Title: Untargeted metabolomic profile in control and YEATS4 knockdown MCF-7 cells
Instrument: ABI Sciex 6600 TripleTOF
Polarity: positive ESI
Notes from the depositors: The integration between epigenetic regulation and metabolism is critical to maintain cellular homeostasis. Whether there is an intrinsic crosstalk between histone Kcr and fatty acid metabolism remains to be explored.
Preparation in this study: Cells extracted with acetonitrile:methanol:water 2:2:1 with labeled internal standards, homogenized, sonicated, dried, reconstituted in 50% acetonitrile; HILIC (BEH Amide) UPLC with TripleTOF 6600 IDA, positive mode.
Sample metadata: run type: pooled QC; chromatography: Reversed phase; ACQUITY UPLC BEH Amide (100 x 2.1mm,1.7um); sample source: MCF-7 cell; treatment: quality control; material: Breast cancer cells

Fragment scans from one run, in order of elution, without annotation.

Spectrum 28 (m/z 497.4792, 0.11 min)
- 43.051|50.0
- 57.066|100.0
- 70.977|50.0
- 71.080|78.6
- 85.098|50.0
- 92.057|50.0
- 99.110|100.0
- 111.034|50.0
- 111.967|50.0
- 113.125|50.0
- 116.154|50.0
- 127.136|50.0
- 129.046|50.0
- 170.886|50.0
- 229.851|50.0
- 247.079|78.6
- 259.093|50.0
- 277.208|50.0
- 294.103|50.0
- 311.245|50.0
- 312.938|50.0
- 313.978|50.0
- 321.724|50.0
- 333.801|50.0
- 335.125|50.0
- 340.362|50.0
- 369.203|50.0
- 391.185|50.0

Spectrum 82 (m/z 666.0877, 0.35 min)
- 78.088|66.7
- 88.103|66.7
- 92.989|66.7
- 136.058|100.0
- 183.097|66.7
- 262.203|66.7
- 294.235|66.7
- 374.963|66.7
- 375.966|66.7
- 425.748|66.7
- 428.211|66.7
- 441.692|66.7
- 494.965|66.7
- 497.228|66.7
- 501.011|100.0
- 509.020|66.7
- 514.035|100.0
- 530.028|66.7
- 531.397|66.7
- 532.055|66.7
- 543.638|66.7
- 553.307|66.7
- 554.303|66.7
- 578.732|66.7
- 598.847|66.7
- 609.361|100.0
- 651.388|66.7
- 652.795|100.0

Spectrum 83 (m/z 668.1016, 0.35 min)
- 77.079|6.7
- 128.053|6.7
- 149.111|6.7
- 156.048|10.0
- 185.154|6.7
- 241.973|6.7
- 293.095|13.4
- 310.939|6.7
- 312.910|6.7
- 318.998|6.7
- 359.016|6.7
- 375.018|13.4
- 390.783|6.7
- 391.003|18.2
- 393.037|6.7
- 399.842|6.7
- 400.013|6.7
- 402.426|6.7
- 409.007|6.7
- 480.021|6.7
- 496.035|16.7
- 503.080|21.1
- 511.039|29.7
- 512.053|10.0
- 516.074|89.5
- 650.084|10.0
- 651.109|13.4
- 668.095|100.0

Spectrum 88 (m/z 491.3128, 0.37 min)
- 57.062|17.4
- 135.066|17.4
- 136.023|9.1
- 149.086|34.7
- 151.138|9.1
- 153.067|9.1
- 155.204|9.1
- 156.139|9.1
- 169.065|9.1
- 171.166|9.1
- 187.137|9.1
- 190.189|9.1
- 191.172|9.1
- 192.137|9.1
- 194.811|9.1
- 197.005|9.1
- 197.239|9.1
- 198.111|9.1
- 203.046|9.1
- 204.115|9.1
- 205.161|9.1
- 215.249|17.4
- 243.073|17.4
- 323.087|54.5
- 379.149|100.0
- 419.917|17.4
- 435.212|90.9
- 474.928|17.4

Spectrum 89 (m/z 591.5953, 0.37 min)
- 111.118|27.6
- 119.010|14.5
- 124.084|14.5
- 127.095|14.5
- 133.097|14.5
- 135.938|14.5
- 136.985|14.5
- 167.137|14.5
- 195.016|14.5
- 248.239|14.5
- 249.272|14.5
- 249.892|14.5
- 255.027|14.5
- 265.781|14.5
- 271.116|14.5
- 276.995|14.5
- 310.290|14.5
- 324.134|14.5
- 326.354|14.5
- 327.353|14.5
- 330.051|27.6
- 330.659|14.5
- 332.030|14.5
- 333.930|14.5
- 335.689|14.5
- 337.073|14.5
- 517.023|27.6
- 591.587|100.0

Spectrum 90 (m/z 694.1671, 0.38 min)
- 72.049|1.9
- 179.890|1.0
- 182.859|1.0
- 191.031|1.0
- 194.859|1.0
- 202.099|1.0
- 204.060|1.0
- 213.751|1.0
- 243.888|1.0
- 246.136|1.0
- 246.813|1.0
- 247.805|1.0
- 248.253|1.0
- 252.746|1.0
- 255.913|1.0
- 256.036|1.0
- 257.126|1.0
- 259.726|1.0
- 262.975|1.0
- 271.890|1.0
- 272.321|1.0
- 313.293|2.9
- 395.090|1.9
- 451.081|1.9
- 578.175|1.9
- 676.571|1.9
- 692.022|1.9
- 694.164|100.0

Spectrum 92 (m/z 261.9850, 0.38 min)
- 58.057|100.0
- 136.056|100.0
- 180.140|85.7
- 182.011|85.7
- 182.781|85.7
- 187.853|85.7
- 190.008|85.7
- 190.798|100.0
- 191.067|85.7
- 193.943|85.7
- 197.103|85.7
- 198.045|85.7
- 199.887|85.7
- 201.077|85.7
- 201.935|85.7
- 204.125|85.7
- 205.173|85.7
- 206.124|85.7
- 206.845|85.7
- 207.010|85.7
- 208.027|85.7
- 208.826|85.7
- 209.106|85.7
- 210.010|85.7
- 210.809|85.7
- 212.957|85.7
- 214.205|85.7
- 231.204|100.0

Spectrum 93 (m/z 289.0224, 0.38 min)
- 42.964|50.0
- 64.979|50.0
- 78.980|50.0
- 84.048|100.0
- 107.087|50.0
- 115.157|50.0
- 136.072|50.0
- 163.153|50.0
- 170.161|100.0
- 170.934|42.8
- 172.852|42.8
- 173.984|42.8
- 178.011|42.8
- 178.807|50.0
- 179.089|42.8
- 182.020|50.0
- 182.162|42.8
- 184.028|42.8
- 186.895|42.8
- 188.902|42.8
- 189.173|42.8
- 193.807|50.0
- 197.141|42.8
- 201.090|42.8
- 204.948|42.8
- 207.000|42.8
- 215.247|50.0
- 277.836|50.0

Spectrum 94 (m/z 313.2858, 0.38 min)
- 43.051|20.0
- 85.102|20.0
- 89.116|20.0
- 91.058|100.0
- 107.084|20.0
- 121.891|20.0
- 123.084|20.0
- 133.071|20.0
- 136.064|80.0
- 149.024|40.0
- 182.005|20.0
- 185.078|20.0
- 214.178|17.1
- 215.177|17.1
- 217.111|17.1
- 218.835|17.1
- 220.998|17.1
- 221.757|17.1
- 223.166|17.1
- 224.076|20.0
- 224.977|17.1
- 231.209|20.0
- 233.106|20.0
- 235.099|20.0
- 256.117|20.0
- 279.109|20.0
- 284.727|20.0
- 286.987|20.0

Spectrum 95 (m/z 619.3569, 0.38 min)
- 57.071|6.3
- 81.073|9.4
- 83.089|6.3
- 107.089|6.3
- 109.102|12.5
- 111.118|6.3
- 121.103|9.4
- 133.105|9.4
- 135.118|15.7
- 147.122|12.5
- 161.134|12.5
- 175.156|6.3
- 177.167|6.3
- 179.182|6.3
- 193.203|9.4
- 201.171|9.4
- 203.184|9.4
- 215.183|6.3
- 219.222|6.3
- 223.979|9.4
- 229.200|9.4
- 243.219|9.4
- 247.253|6.3
- 250.993|88.7
- 259.260|6.3
- 261.280|9.4
- 273.268|6.3
- 369.373|100.0

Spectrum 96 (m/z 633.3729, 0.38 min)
- 69.071|1.4
- 81.072|2.8
- 83.092|1.4
- 93.076|1.4
- 95.082|2.1
- 109.102|2.1
- 111.119|1.4
- 121.103|1.4
- 127.154|1.4
- 135.123|1.4
- 147.119|3.9
- 149.141|2.1
- 161.145|2.1
- 175.154|2.1
- 189.173|2.1
- 219.220|2.1
- 223.988|2.8
- 243.216|2.1
- 257.229|3.5
- 259.248|2.1
- 264.893|2.1
- 265.010|100.0
- 287.287|2.1
- 367.348|3.5
- 369.368|28.8
- 592.353|14.7
- 606.314|2.1
- 633.366|5.1

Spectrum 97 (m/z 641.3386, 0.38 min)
- 102.868|25.0
- 105.068|50.0
- 130.968|25.0
- 135.862|25.0
- 137.947|25.0
- 150.155|50.0
- 161.134|25.0
- 166.021|25.0
- 175.100|25.0
- 184.936|25.0
- 201.010|25.0
- 209.051|25.0
- 210.066|25.0
- 211.143|25.0
- 217.194|25.0
- 219.944|25.0
- 220.986|25.0
- 230.231|25.0
- 232.795|25.0
- 233.220|25.0
- 238.775|25.0
- 265.014|50.0
- 272.989|50.0
- 309.143|25.0
- 322.658|25.0
- 369.360|100.0
- 472.321|50.0
- 592.356|75.0
